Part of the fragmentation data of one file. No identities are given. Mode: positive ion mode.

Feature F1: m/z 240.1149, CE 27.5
m/z | интенсивность
:--- | :---
240.1141 | 100
225.0907 | 82
179.0854 | 35
207.0803 | 30
223.1116 | 17
211.0752 | 12
165.0697 | 7
197.0597 | 6
195.1167 | 6
181.0645 | 5
180.0930 | 5
222.1037 | 5
197.0959 | 5
208.0875 | 4
178.0776 | 4
153.0697 | 4

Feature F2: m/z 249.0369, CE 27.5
m/z | интенсивность
:--- | :---
249.0368 | 100
63.6381 | 14
128.1962 | 13
80.3860 | 13
132.5112 | 12
140.7086 | 12
105.1093 | 12
54.9148 | 11
56.6126 | 11

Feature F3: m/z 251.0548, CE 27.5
m/z | интенсивность
:--- | :---
98.9846 | 100
163.0389 | 78
223.0752 | 40
135.0441 | 23
145.0284 | 17
205.0648 | 13
117.0338 | 12
205.1011 | 7
89.0391 | 7
176.0622 | 6
233.0595 | 6
233.0961 | 6
177.0685 | 4

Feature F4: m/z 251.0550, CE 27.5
m/z | интенсивность
:--- | :---
98.9846 | 100
163.0389 | 100
251.0536 | 89
135.0440 | 29
145.0284 | 22
117.0337 | 16
223.0754 | 11
89.0391 | 10
205.0651 | 5

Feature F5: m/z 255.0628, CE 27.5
m/z | интенсивность
:--- | :---
123.0554 | 100
98.9846 | 39
106.0291 | 8
255.0629 | 7
227.0234 | 6
56.9655 | 5

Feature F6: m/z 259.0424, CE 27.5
m/z | интенсивность
:--- | :---
259.0421 | 100
98.9757 | 32
116.9859 | 12
56.9654 | 4
134.9965 | 4
97.0288 | 1

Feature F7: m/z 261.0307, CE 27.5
m/z | интенсивность
:--- | :---
98.9757 | 100
261.0309 | 94
116.9861 | 54
102.9686 | 22
219.0195 | 20
134.9964 | 18
56.9656 | 15
177.0092 | 15
120.9789 | 14
243.0204 | 10
119.0191 | 7
60.9585 | 5
138.9893 | 5

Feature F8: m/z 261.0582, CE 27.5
m/z | интенсивность
:--- | :---
98.9757 | 100
116.9861 | 60
102.9686 | 27
261.0577 | 25
134.9965 | 21
120.9790 | 17
56.9656 | 17
219.0195 | 15
177.0090 | 10
138.9893 | 6
243.0196 | 6
119.0191 | 5
60.9585 | 5
236.9575 | 5
229.0321 | 4

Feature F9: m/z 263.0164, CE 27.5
m/z | интенсивность
:--- | :---
161.0295 | 100
143.0187 | 41
119.0192 | 29
173.0296 | 27
263.0172 | 27
101.0086 | 26
203.0404 | 24
191.0400 | 18
98.9757 | 15
131.0190 | 13
155.0187 | 10
221.0504 | 9
79.0368 | 6

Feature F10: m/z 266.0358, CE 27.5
m/z | интенсивность
:--- | :---
261.0303 | 100
219.0198 | 28
177.0093 | 25
119.0191 | 12
243.0196 | 11
262.0316 | 6
101.0087 | 4

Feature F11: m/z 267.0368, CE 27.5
m/z | интенсивность
:--- | :---
262.0317 | 100
220.0209 | 57
178.0103 | 50
263.0284 | 18
177.0094 | 15
221.0175 | 11
219.0198 | 11
244.0202 | 11
179.0068 | 10
119.0191 | 10
261.0300 | 9
243.0381 | 7
120.0199 | 5
202.0099 | 5

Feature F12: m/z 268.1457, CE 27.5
m/z | интенсивность
:--- | :---
268.1453 | 100
253.1219 | 51
235.1114 | 18
225.0906 | 14
207.1167 | 12
220.0882 | 9
192.0931 | 8
179.0852 | 7
239.1064 | 6
207.0808 | 5
254.1264 | 3
193.0650 | 3
226.0981 | 3
202.0783 | 3
197.0963 | 2
238.0983 | 2
217.1011 | 2
165.0694 | 2
